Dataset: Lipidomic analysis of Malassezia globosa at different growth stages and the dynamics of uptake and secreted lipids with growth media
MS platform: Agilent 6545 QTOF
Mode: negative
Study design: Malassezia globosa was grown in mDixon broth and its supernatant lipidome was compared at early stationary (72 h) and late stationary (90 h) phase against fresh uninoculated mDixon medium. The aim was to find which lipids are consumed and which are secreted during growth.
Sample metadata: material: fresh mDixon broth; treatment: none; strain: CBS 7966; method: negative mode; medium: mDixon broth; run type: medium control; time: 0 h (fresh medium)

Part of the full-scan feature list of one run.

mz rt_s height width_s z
560.331 1060 9.7e2 18 -
177.016 1060 1.1e3 6 -
128.998 1061 1.5e3 13 -
234.026 1062 1.2e3 3 -
501.317 1063 9.7e2 5 -
501.307 1063 1.1e3 11 -
128.001 1063 1.1e3 3 -
445.318 1064 1.3e3 9 -
713.622 1064 9.7e2 10 -
559.325 1065 1.1e3 6 -
1176.783 1065 1.1e3 8 1
186.007 1065 1.4e3 12 -
730.621 1065 1.4e3 13 -
500.310 1066 1.1e3 2 -
297.154 1066 1.1e3 8 -
312.173 1066 1.1e3 11 -
202.999 1067 1.4e3 2 -
204.996 1067 1.4e3 5 -
415.321 1067 1.6e3 14 -
714.625 1069 1.1e3 7 -
418.325 1070 1.4e3 13 -
182.988 1070 1.0e3 4 -
142.925 1071 1.5e3 1 -
452.296 1071 1.2e3 4 -
216.015 1071 1.1e3 1 -
202.001 1072 1.7e3 3 -
1301.303 1072 1.4e3 4 1
1303.303 1073 1.6e3 4 1
163.003 1073 1.1e3 9 -
472.315 1075 1.4e3 6 -
503.322 1075 9.8e2 10 -
490.320 1075 1.2e3 10 -
1272.256 1076 1.3e3 4 1
257.938 1076 1.0e3 14 -
1271.254 1076 1.0e3 6 -
162.007 1077 1.1e3 4 -
168.836 1077 1.1e3 6 -
235.023 1078 1.4e3 6 -
471.382 1079 1.5e3 5 -
231.011 1079 9.7e2 2 -
